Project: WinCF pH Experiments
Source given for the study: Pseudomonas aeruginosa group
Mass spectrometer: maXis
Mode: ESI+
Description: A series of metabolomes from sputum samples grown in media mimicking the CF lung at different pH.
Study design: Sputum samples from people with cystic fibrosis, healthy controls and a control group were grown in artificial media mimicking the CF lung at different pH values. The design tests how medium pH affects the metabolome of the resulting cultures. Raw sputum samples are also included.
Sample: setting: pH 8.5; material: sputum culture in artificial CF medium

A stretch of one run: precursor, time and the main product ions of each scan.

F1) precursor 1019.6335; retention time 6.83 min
[1017.6843, 195] [654.3444, 111] [522.3575, 111] [519.4095, 113] [518.3229, 240] [498.3576, 96] [497.4198, 104] [497.3418, 282] [496.3401, 999] [485.2605, 85] [341.1460, 122] [339.2907, 105] [336.2585, 88] [314.0067, 104] [267.1935, 82] [184.0722, 145] [183.8497, 88] [104.1075, 139]

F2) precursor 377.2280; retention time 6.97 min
[375.3665, 131] [360.2667, 140] [319.1877, 167] [291.1645, 136] [282.2719, 145] [265.2210, 138] [264.2798, 145] [254.1750, 131] [230.1242, 131] [210.1879, 136] [185.0751, 244] [184.0726, 999] [171.0719, 131] [139.1127, 163] [135.0793, 142] [109.1060, 147] [101.0679, 136] [86.0926, 129]

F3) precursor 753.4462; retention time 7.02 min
[722.4684, 132] [675.4657, 237] [648.6202, 161] [630.6043, 170] [512.1989, 139] [441.1593, 132] [438.7285, 161] [417.2635, 161] [408.1773, 157] [366.1462, 155] [336.2251, 130] [264.2637, 172] [204.0886, 222] [199.1380, 150] [198.8604, 137] [185.0833, 159] [184.0716, 999] [142.9440, 130]

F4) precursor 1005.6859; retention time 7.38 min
[760.4353, 61] [668.2571, 56] [589.0793, 60] [546.3506, 160] [541.3399, 55] [537.9736, 64] [527.2996, 68] [526.3739, 70] [526.2873, 117] [525.3715, 353] [524.3715, 999] [482.3203, 98] [411.2431, 60] [372.1690, 62] [366.1422, 117] [341.3105, 99] [293.2201, 57] [184.0715, 137]

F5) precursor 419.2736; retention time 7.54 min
[419.2758, 999] [375.2468, 124] [293.1352, 183] [285.1075, 126] [271.1997, 147] [264.2699, 151] [219.1695, 147] [193.0364, 143] [149.0928, 118] [149.0249, 136] [147.1169, 149] [140.0779, 147] [133.0737, 166] [124.9982, 136] [120.0815, 162] [112.0509, 128] [95.0954, 136] [81.0658, 132]

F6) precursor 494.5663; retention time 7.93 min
[494.5638, 999] [480.4188, 105] [441.7922, 115] [437.2433, 107] [379.1077, 124] [277.2184, 103] [271.3257, 120] [270.2103, 103] [263.2661, 117] [257.2693, 103] [246.0750, 117] [227.1216, 107] [220.1302, 122] [214.0442, 128] [184.0772, 134] [149.1294, 105] [140.0651, 136] [81.1088, 139]

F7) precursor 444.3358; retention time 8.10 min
[444.3402, 999] [439.3951, 328] [427.3353, 259] [308.2630, 299] [303.1504, 274] [265.2503, 348] [258.2811, 284] [247.2021, 299] [189.1074, 284] [184.0792, 318] [172.9151, 308] [170.9939, 284] [140.0640, 279] [132.1003, 353] [121.0999, 323] [117.0739, 304] [109.1013, 274] [103.0359, 333]

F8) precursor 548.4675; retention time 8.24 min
[548.4661, 999] [408.2820, 157] [306.2143, 197] [280.2585, 181] [271.2838, 226] [270.2794, 769] [245.1530, 169] [233.0769, 150] [220.1776, 162] [219.1735, 623] [184.0720, 327] [165.0932, 172] [163.1070, 153] [145.0552, 186] [135.0840, 153] [124.9959, 169] [104.1056, 343] [104.0655, 193]

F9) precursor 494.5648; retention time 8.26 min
[494.5653, 999] [486.1711, 55] [331.2936, 54] [293.2068, 53] [289.8196, 59] [284.1919, 65] [283.1788, 57] [281.1011, 59] [249.1185, 61] [239.2044, 65] [174.9942, 59] [167.1043, 64] [155.0743, 58] [133.0919, 60] [104.1020, 69] [97.1066, 68] [97.0263, 58] [85.0971, 74]

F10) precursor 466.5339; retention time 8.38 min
[466.5334, 999] [465.0090, 118] [404.2834, 142] [403.3207, 114] [373.2325, 114] [338.3867, 128] [327.0957, 126] [301.1672, 116] [271.0968, 142] [253.2077, 124] [226.2478, 120] [217.0474, 130] [215.2151, 140] [215.1772, 147] [198.0037, 128] [171.0460, 124] [142.0970, 140] [140.0686, 138]

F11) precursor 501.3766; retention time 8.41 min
[501.3778, 999] [498.6010, 138] [468.2961, 140] [457.3763, 136] [404.8232, 160] [370.7520, 160] [265.9794, 140] [244.3041, 199] [226.9690, 142] [217.0277, 242] [211.0796, 160] [133.0906, 145] [130.0512, 185] [121.0639, 170] [114.0885, 138] [103.1187, 138] [98.9864, 136] [91.0512, 145]

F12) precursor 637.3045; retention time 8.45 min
[637.3096, 273] [634.4532, 130] [633.4920, 100] [583.2457, 102] [582.2458, 343] [581.2448, 999] [526.1844, 175] [525.1815, 371] [469.1277, 144] [394.0851, 98] [393.0836, 226] [386.7204, 100] [347.1825, 104] [337.2744, 110] [337.0295, 238] [308.2387, 105] [299.1560, 97] [135.0840, 101]

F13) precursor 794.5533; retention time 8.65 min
[636.4242, 130] [635.5228, 172] [617.5052, 128] [555.4304, 108] [508.5466, 298] [496.4044, 185] [495.4053, 426] [437.2860, 149] [401.2550, 106] [357.7244, 112] [341.3149, 213] [329.1730, 133] [227.1335, 104] [185.0770, 144] [184.0723, 999] [140.0663, 95] [127.1465, 98] [118.0588, 95]

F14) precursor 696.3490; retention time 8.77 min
[677.2976, 34] [660.2868, 45] [659.2867, 999] [639.3138, 66] [638.3106, 175] [637.3049, 393] [583.2457, 36] [582.2417, 84] [581.2410, 394] [525.1817, 106] [393.0849, 101] [337.0238, 41] [184.0730, 35]

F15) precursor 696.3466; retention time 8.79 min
[660.2872, 131] [659.2855, 999] [651.8087, 68] [638.3126, 80] [637.3074, 425] [582.2477, 127] [581.2435, 350] [553.5298, 77] [527.2348, 72] [525.1697, 109] [469.1157, 80] [444.1162, 64] [442.3000, 65] [383.2683, 64] [377.3103, 65] [255.2075, 62] [184.0743, 210] [175.1178, 62]

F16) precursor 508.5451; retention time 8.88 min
[508.5466, 999] [492.5431, 69] [492.2164, 59] [340.2173, 56] [290.8900, 59] [282.3194, 59] [265.2732, 57] [199.1521, 72] [184.0719, 98] [180.0287, 57] [149.0955, 58] [140.1440, 57] [127.1455, 62] [123.1196, 63] [121.1021, 56] [97.0988, 63] [95.0859, 77] [86.1032, 63]

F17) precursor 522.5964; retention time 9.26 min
[522.5961, 999] [520.5811, 59] [506.1622, 30] [472.5280, 31] [381.3347, 35] [348.3356, 28] [282.2791, 45] [270.3188, 34] [270.2803, 36] [268.3066, 31] [264.2685, 45] [195.1055, 31] [166.1217, 30] [165.1700, 32] [132.1019, 30] [119.0742, 28] [97.0969, 28] [85.9171, 30]

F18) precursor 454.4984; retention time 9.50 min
[454.4969, 999] [452.8851, 126] [452.5199, 198] [283.3285, 111] [282.3116, 156] [269.2735, 122] [258.2810, 191] [254.2818, 235] [231.2474, 122] [230.2454, 111] [198.2197, 134] [176.1188, 122] [159.1179, 117] [137.0898, 112] [127.0760, 142] [109.0998, 112] [100.0732, 109] [81.0713, 126]

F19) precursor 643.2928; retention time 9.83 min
[643.2917, 999] [623.3154, 37] [567.2527, 28] [511.1915, 23] [510.2932, 17] [510.1827, 53] [454.1307, 19] [375.2010, 16] [375.1664, 25] [337.1878, 21] [336.1797, 22] [281.1245, 21] [273.2479, 17] [272.2104, 21] [225.0552, 16] [223.0510, 38] [215.1522, 17] [184.0705, 23]

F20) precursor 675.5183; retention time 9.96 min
[675.5153, 999] [409.9506, 79] [377.2665, 59] [363.2462, 58] [349.2299, 57] [326.3375, 71] [286.3320, 65] [247.2615, 82] [205.1380, 66] [204.0899, 62] [185.0800, 62] [184.0731, 744] [139.0719, 57] [133.1387, 58] [124.0844, 65] [109.1002, 58] [101.0728, 65] [98.0846, 65]

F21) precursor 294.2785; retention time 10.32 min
[294.2797, 999] [278.1359, 120] [261.1834, 142] [252.7996, 164] [250.2107, 131] [219.2080, 122] [214.1184, 117] [213.1127, 166] [212.1001, 148] [196.2034, 117] [193.0558, 117] [189.1592, 135] [170.0749, 129] [165.0650, 133] [149.0735, 117] [110.0582, 315] [91.0530, 117] [81.0712, 153]

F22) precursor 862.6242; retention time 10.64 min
[859.7835, 203] [663.4518, 261] [607.3918, 208] [522.5181, 219] [521.5206, 522] [520.5015, 999] [506.2335, 200] [503.5135, 285] [490.4898, 282] [282.3127, 211] [282.2802, 295] [264.2663, 807] [242.7524, 198] [204.1205, 295] [201.1329, 314] [200.1217, 253] [197.0721, 271] [184.0704, 561]

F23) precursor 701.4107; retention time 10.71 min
[701.4088, 502] [698.5797, 124] [606.6366, 97] [606.5492, 111] [605.5422, 167] [563.5234, 128] [539.3871, 119] [467.5509, 94] [391.3397, 110] [326.2735, 93] [283.2577, 96] [221.0815, 88] [211.0944, 96] [185.1324, 105] [185.0784, 107] [184.0735, 999] [161.0902, 91] [155.0185, 113]

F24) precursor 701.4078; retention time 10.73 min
[701.4045, 503] [698.6190, 143] [606.6696, 136] [605.5405, 191] [563.5019, 138] [551.3322, 109] [473.4052, 104] [399.3662, 104] [263.1309, 119] [249.1625, 106] [185.0766, 112] [184.0726, 999] [135.1209, 101] [127.1097, 97] [125.0051, 95] [105.0717, 135] [86.1032, 95] [85.0990, 124]

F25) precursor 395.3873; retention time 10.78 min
[393.2234, 240] [357.1571, 291] [284.2896, 325] [276.1571, 270] [241.0742, 240] [214.2130, 228] [213.1002, 325] [212.2392, 270] [201.1262, 261] [184.0695, 244] [179.0991, 257] [149.0251, 303] [135.1186, 308] [135.1016, 287] [134.0926, 999] [115.0949, 240] [83.0829, 287] [54.9828, 249]

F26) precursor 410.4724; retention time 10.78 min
[410.4729, 999] [377.3373, 125] [354.1992, 147] [311.7770, 136] [242.2839, 138] [233.2256, 158] [228.2314, 158] [210.2226, 134] [184.0708, 147] [153.0535, 129] [148.0850, 123] [137.1319, 152] [135.1371, 127] [132.0926, 134] [125.0050, 145] [109.1002, 136] [97.0988, 123] [97.0616, 140]

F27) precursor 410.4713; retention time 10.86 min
[410.4712, 999] [293.2374, 102] [281.2478, 131] [263.2147, 103] [257.1547, 107] [254.2494, 105] [242.2818, 102] [216.1755, 117] [214.2510, 196] [184.0718, 115] [155.1461, 119] [135.1371, 98] [132.1063, 115] [131.0870, 122] [114.0651, 160] [111.0870, 129] [97.0954, 107] [95.0807, 102]

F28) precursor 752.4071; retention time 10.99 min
[750.5132, 79] [749.6479, 62] [749.5558, 74] [712.3823, 138] [711.3790, 584] [710.3825, 618] [709.3796, 999] [607.5609, 92] [484.5319, 67] [482.5382, 61] [291.2365, 95] [203.1809, 56] [185.0760, 86] [184.0729, 474] [146.9816, 83] [138.0691, 74] [104.1060, 65] [86.0921, 64]

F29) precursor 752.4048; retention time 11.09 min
[750.5059, 104] [713.3790, 105] [712.3737, 339] [711.3804, 850] [710.3841, 898] [709.4827, 98] [709.3795, 999] [697.4749, 125] [685.4205, 93] [578.5125, 95] [573.4816, 134] [572.4801, 104] [482.5226, 122] [446.7753, 95] [291.2368, 177] [186.0741, 98] [184.0728, 504] [146.9765, 93]

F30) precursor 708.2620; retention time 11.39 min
[708.2595, 157] [687.2491, 37] [671.2287, 87] [670.3453, 32] [670.2334, 180] [669.2344, 588] [668.2433, 370] [667.2367, 999] [651.2092, 83] [564.5037, 34] [551.3279, 40] [417.1092, 38] [335.0684, 42] [333.0690, 42] [289.2064, 32] [184.0735, 96] [164.0114, 37] [101.0705, 34]
